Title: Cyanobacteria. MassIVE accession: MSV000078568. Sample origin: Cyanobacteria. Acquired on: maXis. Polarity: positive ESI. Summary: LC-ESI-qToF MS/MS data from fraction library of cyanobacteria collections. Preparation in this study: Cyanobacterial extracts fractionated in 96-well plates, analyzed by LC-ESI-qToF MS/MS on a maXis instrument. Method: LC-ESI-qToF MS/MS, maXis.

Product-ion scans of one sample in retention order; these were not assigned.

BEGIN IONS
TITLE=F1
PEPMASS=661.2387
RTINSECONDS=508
109.0631 121
179.0623 126
329.0779 135
351.2230 268
445.2616 135
601.2540 278
602.2599 219
603.2818 124
643.2485 182
659.2841 999
END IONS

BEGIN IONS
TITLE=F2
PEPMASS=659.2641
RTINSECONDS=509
119.0874 238
247.1202 159
351.2293 387
528.3455 268
569.3394 236
601.2605 198
638.3093 181
640.3116 189
657.3546 429
657.4309 999
END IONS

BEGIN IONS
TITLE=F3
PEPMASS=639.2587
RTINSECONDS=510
337.0234 331
393.0863 219
475.2120 215
561.2469 999
562.2512 512
581.2419 528
582.2496 196
621.2683 455
622.2711 268
637.3057 779
END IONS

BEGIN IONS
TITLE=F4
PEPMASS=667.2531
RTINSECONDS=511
517.2222 441
563.2632 305
564.2676 190
580.2674 292
589.2456 367
590.2468 249
621.2669 235
623.2820 199
649.2656 999
650.2701 485
END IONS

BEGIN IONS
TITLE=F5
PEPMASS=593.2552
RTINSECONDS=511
275.1912 180
388.9530 161
447.2115 202
460.2238 429
461.2396 195
477.2454 170
505.2240 173
505.2557 277
533.2575 999
534.2523 369
END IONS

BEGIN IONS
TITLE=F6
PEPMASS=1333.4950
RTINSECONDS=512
563.2643 39
580.2679 33
608.2602 40
649.2656 220
650.2736 141
651.2697 63
667.2756 999
668.2807 579
669.2830 131
END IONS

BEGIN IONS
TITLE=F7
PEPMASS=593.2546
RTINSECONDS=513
459.2125 205
460.2258 241
461.2264 306
489.2479 188
505.2197 183
533.2557 999
534.2603 289
575.2620 195
590.4464 275
591.4193 263
END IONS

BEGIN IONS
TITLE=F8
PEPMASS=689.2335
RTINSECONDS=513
363.1766 103
415.2693 118
435.2216 139
493.1735 103
517.2222 192
550.3536 107
563.2670 999
564.2692 209
685.4332 103
687.4462 131
END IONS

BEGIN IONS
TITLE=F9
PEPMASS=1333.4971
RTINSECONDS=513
563.2659 107
624.2775 38
649.2614 271
650.2713 124
667.2768 999
668.2834 335
669.2846 225
670.2695 39
673.2579 38
689.2776 44
END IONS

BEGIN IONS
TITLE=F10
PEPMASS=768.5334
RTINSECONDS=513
159.9663 158
347.2533 236
474.3771 999
494.8323 209
512.3248 179
549.3238 170
750.5548 758
751.5552 373
752.5739 334
765.4489 167
END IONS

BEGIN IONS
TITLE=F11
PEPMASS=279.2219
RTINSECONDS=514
109.1018 333
123.1171 319
135.1187 187
163.1095 264
191.1809 252
215.1794 598
216.1814 307
233.1904 999
234.1948 263
277.1443 189
END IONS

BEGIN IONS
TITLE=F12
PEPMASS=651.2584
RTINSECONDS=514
487.2126 254
513.1927 195
518.2306 195
573.2498 999
574.2493 200
575.2559 153
601.2462 249
602.2518 220
633.2729 209
634.2719 200
END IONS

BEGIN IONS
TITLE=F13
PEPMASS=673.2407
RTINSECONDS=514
149.0996 370
161.0584 396
308.1122 389
433.2639 389
613.2402 422
614.2438 766
641.2402 999
669.4367 694
670.4498 454
671.4512 448
END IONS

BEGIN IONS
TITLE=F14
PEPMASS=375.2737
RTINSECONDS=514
134.0952 218
156.1357 239
192.9525 260
279.2273 218
291.0594 214
293.0899 206
303.9032 206
335.1862 206
351.2270 227
373.2659 999
END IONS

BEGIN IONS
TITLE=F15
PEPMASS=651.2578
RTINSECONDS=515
473.1981 152
487.2154 222
517.2266 312
529.2222 137
563.2646 164
573.2504 999
574.2526 358
601.2449 246
633.2697 633
634.2714 270
END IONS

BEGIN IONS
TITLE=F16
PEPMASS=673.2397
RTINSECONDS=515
319.2332 355
497.1811 360
551.2127 376
554.1894 520
613.2371 505
614.2479 567
641.2308 999
643.2361 366
655.2521 783
670.4914 443
END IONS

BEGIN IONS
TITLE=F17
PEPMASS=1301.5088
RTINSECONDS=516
605.2682 40
633.2717 153
634.2725 82
651.2818 999
652.2849 413
653.2908 106
654.2997 41
END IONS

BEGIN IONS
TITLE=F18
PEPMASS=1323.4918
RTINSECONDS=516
673.2649 999
674.2663 495
675.2725 108
676.2831 63
END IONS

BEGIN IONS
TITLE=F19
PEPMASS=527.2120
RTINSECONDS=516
133.0922 356
140.0646 371
163.1535 447
190.0936 447
205.1311 454
345.1183 371
521.3645 356
523.6276 522
524.6074 711
525.2917 999
END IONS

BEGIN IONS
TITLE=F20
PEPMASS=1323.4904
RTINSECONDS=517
673.2625 999
674.2692 477
675.2716 107
END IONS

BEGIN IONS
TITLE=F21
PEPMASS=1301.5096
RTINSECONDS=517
573.2491 41
574.2535 37
633.2709 270
634.2737 137
635.2780 57
651.2797 999
652.2814 355
653.2862 108
654.2921 42
END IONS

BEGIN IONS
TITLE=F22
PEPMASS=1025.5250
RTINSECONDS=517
349.1484 34
613.2449 49
614.2468 44
632.2389 42
641.2378 67
642.2420 44
673.2641 999
674.2639 634
675.2687 199
675.3531 33
END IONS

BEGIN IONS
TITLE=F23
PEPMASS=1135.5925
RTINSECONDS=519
438.1891 43
635.2161 44
636.2244 48
641.2256 51
673.2612 999
674.2658 632
675.2664 225
676.2717 80
696.2425 57
718.2477 46
END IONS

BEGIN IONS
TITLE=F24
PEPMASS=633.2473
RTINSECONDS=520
295.1929 260
296.1956 200
297.3160 999
298.3202 361
301.2077 230
313.2052 383
331.2090 325
551.4319 216
573.2560 210
631.4074 289
END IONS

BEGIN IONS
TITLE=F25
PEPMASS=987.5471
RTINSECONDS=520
613.2407 34
673.2640 999
674.2648 473
675.2708 113
END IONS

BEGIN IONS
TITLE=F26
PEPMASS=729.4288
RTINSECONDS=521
189.1231 176
235.0927 168
301.2105 999
302.2145 162
413.2630 230
415.2062 216
455.3194 222
725.4390 159
727.4466 597
727.5232 280
END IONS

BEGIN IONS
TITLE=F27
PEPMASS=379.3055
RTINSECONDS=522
145.1036 131
181.0900 126
295.2012 181
296.1903 149
313.2047 519
331.2142 345
337.3098 999
338.3120 312
377.1849 179
377.2942 168
END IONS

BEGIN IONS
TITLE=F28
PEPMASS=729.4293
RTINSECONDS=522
235.0931 754
289.1777 384
301.1443 396
301.2124 384
302.2140 341
391.2826 367
443.2363 371
455.3171 999
497.3232 468
727.4527 978
END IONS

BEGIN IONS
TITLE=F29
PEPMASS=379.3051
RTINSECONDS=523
157.1069 285
160.1373 279
179.1829 301
295.1955 854
301.2102 714
313.2052 612
331.2139 494
337.3108 999
338.3183 370
377.3020 355
END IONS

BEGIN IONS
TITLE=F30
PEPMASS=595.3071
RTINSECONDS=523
295.1940 999
301.2138 906
313.2021 500
331.2141 421
466.2797 431
479.2304 338
551.4335 377
552.3054 416
568.3255 343
593.3840 612
END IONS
